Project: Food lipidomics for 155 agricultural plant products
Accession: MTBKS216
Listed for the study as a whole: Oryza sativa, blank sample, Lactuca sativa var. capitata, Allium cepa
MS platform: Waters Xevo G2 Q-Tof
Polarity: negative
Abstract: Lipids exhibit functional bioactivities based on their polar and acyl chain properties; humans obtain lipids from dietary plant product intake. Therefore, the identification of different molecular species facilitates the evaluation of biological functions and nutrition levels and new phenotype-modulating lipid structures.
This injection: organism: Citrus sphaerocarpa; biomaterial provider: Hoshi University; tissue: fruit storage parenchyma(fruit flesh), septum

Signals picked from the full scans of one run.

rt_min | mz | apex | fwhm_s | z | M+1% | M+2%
14.25 | 107.0264 | 1.2e2 | 2 | - | - | -
14.25 | 180.9255 | 1.2e2 | 2 | - | - | -
14.25 | 279.9031 | 2.5e2 | 2 | - | - | -
14.26 | 173.0067 | 2.4e2 | 4 | - | - | -
14.27 | 324.7058 | 2.9e2 | 1 | - | - | -
14.27 | 221.8454 | 2.0e2 | 3 | - | - | -
14.27 | 134.8666 | 2.9e2 | 3 | - | - | -
14.27 | 136.8592 | 1.2e2 | 2 | - | - | -
14.28 | 123.0559 | 1.4e2 | 2 | - | - | -
14.28 | 155.9529 | 2.3e2 | 2 | - | - | -
14.28 | 155.9495 | 4.0e2 | 2 | - | - | -
14.30 | 144.8847 | 2.1e2 | 3 | - | - | -
14.30 | 133.0097 | 1.9e2 | 2 | - | - | -
14.31 | 134.8626 | 1.7e2 | 2 | - | - | -
14.31 | 324.7184 | 1.3e2 | 1 | - | - | -
14.31 | 178.9804 | 1.8e2 | 3 | - | - | -
14.31 | 163.0260 | 1.2e2 | 2 | - | - | -
14.32 | 192.0235 | 3.2e2 | 4 | - | - | -
14.32 | 219.8462 | 2.8e2 | 2 | - | - | -
14.32 | 112.0124 | 2.2e2 | 2 | - | - | -
14.32 | 134.0364 | 1.8e2 | 2 | - | - | -
14.32 | 289.9352 | 1.6e2 | 1 | - | - | -
14.33 | 199.9385 | 3.4e2 | 3 | - | - | -
14.33 | 435.9650 | 3.1e2 | 1 | - | - | -
14.33 | 147.9369 | 2.8e2 | 3 | - | - | -
14.33 | 173.0087 | 2.9e2 | 3 | - | - | -
14.33 | 221.8384 | 2.2e2 | 2 | - | - | -
14.34 | 133.0144 | 2.1e2 | 4 | - | - | -
14.34 | 322.7122 | 3.3e2 | 2 | - | - | -
14.34 | 318.7287 | 1.3e2 | 1 | - | - | -
14.35 | 180.8407 | 5.5e2 | 4 | - | - | -
14.35 | 134.8659 | 3.0e2 | 1 | - | - | -
14.35 | 182.8363 | 1.2e2 | 3 | - | - | -
14.35 | 132.8690 | 1.5e2 | 5 | - | - | -
14.36 | 129.0193 | 1.8e2 | 3 | - | - | -
14.36 | 488.8748 | 1.5e2 | 3 | - | - | -
14.36 | 320.7151 | 4.2e2 | 4 | - | - | -
14.38 | 116.0294 | 1.8e2 | 3 | - | - | -
14.38 | 279.9058 | 6.0e2 | 1 | - | - | -
14.38 | 109.0372 | 4.3e2 | 2 | - | - | -
14.38 | 221.8394 | 2.6e2 | 2 | - | - | -
14.39 | 100.9332 | 1.7e2 | 3 | - | - | -
14.40 | 322.7185 | 4.5e2 | 5 | - | - | -
14.41 | 129.0184 | 1.7e2 | 2 | - | - | -
14.41 | 142.8843 | 1.0e2 | 3 | - | - | -
14.42 | 192.0235 | 2.3e2 | 3 | - | - | -
14.43 | 320.7145 | 3.6e2 | 2 | - | - | -
14.43 | 219.8484 | 3.1e2 | 2 | - | - | -
14.43 | 435.9510 | 1.5e2 | 1 | - | - | -
14.44 | 155.9534 | 2.9e2 | 4 | - | - | -
14.44 | 320.7221 | 2.5e2 | 2 | - | - | -
14.45 | 149.9373 | 1.4e2 | 2 | - | - | -
14.45 | 130.0398 | 4.5e2 | 2 | - | - | -
14.45 | 232.9876 | 1.5e2 | 2 | - | - | -
14.46 | 489.8859 | 1.1e2 | 2 | - | - | -
14.46 | 100.9329 | 2.2e2 | 4 | - | - | -
14.48 | 144.8837 | 4.8e2 | 1 | - | - | -
14.48 | 142.8838 | 2.7e2 | 2 | - | - | -
14.48 | 206.9679 | 1.7e2 | 2 | - | - | -
